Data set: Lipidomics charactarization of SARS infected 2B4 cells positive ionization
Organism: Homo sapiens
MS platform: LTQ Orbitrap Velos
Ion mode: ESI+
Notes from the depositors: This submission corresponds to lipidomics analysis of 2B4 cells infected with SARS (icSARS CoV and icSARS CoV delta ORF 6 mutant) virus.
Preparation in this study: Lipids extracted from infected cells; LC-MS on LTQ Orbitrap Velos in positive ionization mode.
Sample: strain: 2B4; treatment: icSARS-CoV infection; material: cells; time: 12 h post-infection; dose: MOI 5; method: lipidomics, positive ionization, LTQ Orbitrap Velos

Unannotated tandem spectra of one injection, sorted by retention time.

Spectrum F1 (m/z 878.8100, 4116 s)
550.5346 (0.037)
551.5161 (0.038)
577.5815 (0.283)
578.5665 (0.901)
579.5390 (1.000)
603.5994 (0.092)
604.5695 (0.375)
605.5586 (0.483)
633.5876 (0.028)
861.8115 (0.271)

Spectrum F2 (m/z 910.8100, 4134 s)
282.9615 (0.189)
579.5385 (0.173)
580.5554 (0.325)
626.6209 (0.446)
627.6169 (0.218)
628.5404 (0.285)
649.5137 (0.184)
650.5399 (1.000)
654.5557 (0.272)
892.8083 (0.253)

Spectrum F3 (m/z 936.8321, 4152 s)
283.0907 (0.124)
589.6587 (0.180)
591.6274 (0.130)
606.6162 (0.127)
652.6071 (0.174)
653.6466 (0.235)
654.6657 (0.161)
676.6676 (0.271)
918.8149 (0.176)
919.8414 (1.000)

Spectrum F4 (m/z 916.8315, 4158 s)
589.5633 (0.139)
603.5681 (0.537)
604.2273 (0.020)
617.5822 (1.000)
618.2773 (0.038)
631.6077 (0.099)
634.5800 (0.041)
881.8430 (0.018)
899.8494 (0.332)
916.8414 (0.930)

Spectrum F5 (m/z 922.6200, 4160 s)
529.5899 (0.206)
530.5883 (1.000)
547.5987 (0.230)
548.5829 (0.997)
577.5408 (0.419)
625.5819 (0.308)
626.5444 (0.231)
639.5924 (0.554)
640.5498 (0.551)
905.5944 (0.289)

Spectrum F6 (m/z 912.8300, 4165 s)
282.9966 (0.337)
606.5861 (0.419)
627.5891 (0.675)
628.5584 (0.972)
630.6280 (0.451)
652.5607 (0.729)
655.7389 (0.237)
656.6771 (0.217)
894.8516 (0.984)
895.8430 (1.000)

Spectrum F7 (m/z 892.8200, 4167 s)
578.5706 (0.394)
579.5643 (0.405)
591.5845 (0.389)
592.5768 (0.863)
593.5870 (1.000)
604.5703 (0.240)
605.5766 (0.337)
618.6147 (0.289)
619.5927 (0.384)
875.8694 (0.445)

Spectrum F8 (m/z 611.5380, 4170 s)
225.1892 (0.403)
281.1882 (0.844)
295.2076 (1.000)
313.1845 (0.271)
355.1867 (0.642)
356.1492 (0.606)
357.1250 (0.286)
369.2805 (0.886)
371.2777 (0.491)
593.6840 (0.383)

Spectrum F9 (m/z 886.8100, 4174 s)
282.9730 (0.095)
537.5571 (0.108)
538.5615 (0.250)
539.5472 (0.201)
612.5814 (0.099)
613.5860 (0.145)
626.5343 (0.062)
627.5786 (0.079)
868.8942 (0.108)
869.8203 (1.000)

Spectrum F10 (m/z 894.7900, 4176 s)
563.5701 (0.622)
564.5682 (1.000)
599.5436 (0.241)
611.5556 (0.461)
612.5643 (0.445)
613.5468 (0.711)
625.5409 (0.257)
627.5424 (0.191)
639.6427 (0.225)
652.5691 (0.284)

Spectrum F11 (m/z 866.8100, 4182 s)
564.5386 (0.251)
565.5571 (0.449)
566.5493 (0.567)
567.5497 (0.564)
578.5573 (0.583)
579.5474 (0.656)
592.5618 (0.793)
593.5609 (1.000)
849.8090 (0.239)
866.7975 (0.246)

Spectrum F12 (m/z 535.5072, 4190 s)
135.0513 (0.237)
219.1781 (0.214)
225.2534 (0.223)
237.2607 (0.182)
281.2211 (0.761)
289.2516 (0.586)
307.2736 (1.000)
503.1272 (0.388)
519.1432 (0.915)
526.9305 (0.216)
